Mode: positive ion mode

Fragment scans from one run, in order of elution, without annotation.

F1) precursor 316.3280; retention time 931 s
316.3262 47
299.3149 21
298.3223 8
298.3054 6
292.1702 5
278.1474 5
185.0862 7
180.0756 5
147.1238 7
126.9587 5
106.0913 89
102.0944 42
88.0792 100
85.1042 9
82.0388 6
71.0700 7
70.0744 8
70.0683 11

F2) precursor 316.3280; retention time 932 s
316.3247 87
299.3174 20
298.3197 21
273.2271 6
261.1090 7
212.2030 15
206.0787 5
196.9949 7
190.0792 5
140.9176 5
133.1028 6
122.1087 7
114.0965 5
106.0900 77
102.0960 6
88.0795 100
70.0687 11
68.0517 6

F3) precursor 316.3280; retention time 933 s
316.3272 49
299.3219 15
298.3204 16
235.0957 6
226.0975 6
218.0713 15
186.0333 6
174.9738 6
151.1327 6
135.0861 6
134.9085 6
106.0883 100
102.0935 10
88.0786 56
86.0636 19
71.0883 7
70.0770 6
70.0674 21

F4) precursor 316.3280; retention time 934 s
316.3240 65
305.1214 12
299.3344 8
298.3139 18
272.3014 6
254.2874 14
213.1174 17
134.1056 7
133.0711 6
106.0899 100
102.0946 33
93.0725 7
89.0798 6
88.0785 56
85.1064 6
74.0615 7
71.0751 6
70.0682 19

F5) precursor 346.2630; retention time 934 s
346.2627 100
176.0568 2
164.0418 1
163.0451 3
162.0417 25
150.0411 8
149.0332 44
148.0277 2
136.0245 3
109.0139 3

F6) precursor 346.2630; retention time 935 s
346.2632 100
176.0559 2
163.0438 2
162.0412 28
150.0395 9
149.0332 44
148.0252 3
136.0245 3
109.0150 4

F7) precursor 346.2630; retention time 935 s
346.2635 100
176.0583 3
163.0448 3
162.0417 24
151.0359 3
150.0392 8
149.0336 45
148.0273 2
136.0246 3
117.0607 1
109.0139 3

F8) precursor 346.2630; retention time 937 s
346.2632 100
204.0915 1
176.0543 2
163.0443 3
162.0413 21
151.0314 2
150.0376 9
149.0334 40
148.0249 3
136.0265 2
117.0616 2
109.0140 3

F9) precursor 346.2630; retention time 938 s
346.2624 100
176.0569 2
163.0441 3
162.0409 26
151.0263 1
150.0399 10
149.0334 39
136.0215 3
109.0146 2

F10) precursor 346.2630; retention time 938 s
346.2625 100
268.0675 2
218.1061 1
176.0556 2
163.0497 4
162.0416 24
151.0266 1
150.0397 9
149.0326 42
148.0236 3
136.0266 3
117.0614 2
109.0148 3

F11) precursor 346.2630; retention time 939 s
346.2631 100
211.0111 2
210.0154 4
163.0480 5
162.0395 24
151.0279 2
150.0405 11
149.0324 39
148.0249 2
138.0180 1
136.0271 2
122.0187 1
109.0153 4

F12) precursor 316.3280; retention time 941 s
299.3269 5
298.3358 5
298.3157 8
214.2573 6
171.1232 6
134.9058 5
117.9669 11
116.9121 8
106.0951 22
106.0873 52
102.0951 33
89.0845 5
88.0810 100
85.1061 16
81.0462 5
71.0876 5
70.0683 11
70.0613 18

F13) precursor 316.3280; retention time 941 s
316.3284 36
298.3063 8
237.1144 7
213.1298 6
168.0838 10
153.0810 7
152.0736 7
145.0088 15
120.0760 6
106.0916 100
91.0547 7
89.0860 10
88.1074 6
88.0794 51
71.0953 6
71.0886 9
70.0708 17
56.0560 7

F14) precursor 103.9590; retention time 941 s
93.0624 50
92.0518 100
80.0484 15
78.0399 24
77.0423 22
65.0435 64

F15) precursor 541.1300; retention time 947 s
541.1311 100
284.0408 1

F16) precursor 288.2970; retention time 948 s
288.2991 65
283.7331 4
270.3038 4
270.2851 18
269.2576 6
250.9702 9
244.2767 6
222.9375 4
163.1882 4
121.9187 7
118.0733 4
107.0967 5
106.0906 57
102.0935 6
88.0787 100
86.0608 4
85.1034 12
70.0702 33

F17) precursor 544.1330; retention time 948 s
544.1308 100
498.3210 1

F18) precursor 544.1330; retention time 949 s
544.1316 60
543.1308 100

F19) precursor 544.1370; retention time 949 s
544.1300 55
543.4809 1
543.1297 100

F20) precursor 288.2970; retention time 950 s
288.2944 23
252.9560 7
250.9701 4
248.9920 19
248.9792 7
220.9642 4
206.0212 4
204.0025 4
179.0019 12
178.9747 8
160.9863 4
118.0743 7
107.0632 4
106.0889 100
102.0927 10
89.0843 4
88.0794 92
70.0690 22

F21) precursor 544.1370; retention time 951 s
544.1301 61
543.1930 1
543.1298 100

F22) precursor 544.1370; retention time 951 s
544.1312 56
543.1937 1
543.1303 100

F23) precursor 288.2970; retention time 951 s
250.9772 8
248.9975 12
180.0005 7
179.0442 9
179.0072 5
165.0692 4
151.1274 5
151.1167 4
150.9809 7
128.1490 4
107.0887 12
106.0899 70
102.1003 7
88.0799 100
72.0922 5
72.0847 4
71.0713 8
70.0697 28

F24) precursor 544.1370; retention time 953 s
544.3495 1
544.1292 55
543.1298 100

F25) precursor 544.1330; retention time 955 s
544.1301 58
543.1299 100

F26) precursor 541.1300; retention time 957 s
541.1312 100
409.1057 1

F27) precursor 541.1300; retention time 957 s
541.1305 100

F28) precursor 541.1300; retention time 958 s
541.1985 1
541.1321 100

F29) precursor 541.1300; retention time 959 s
541.1308 100

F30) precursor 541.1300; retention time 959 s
541.1316 100
276.0478 2
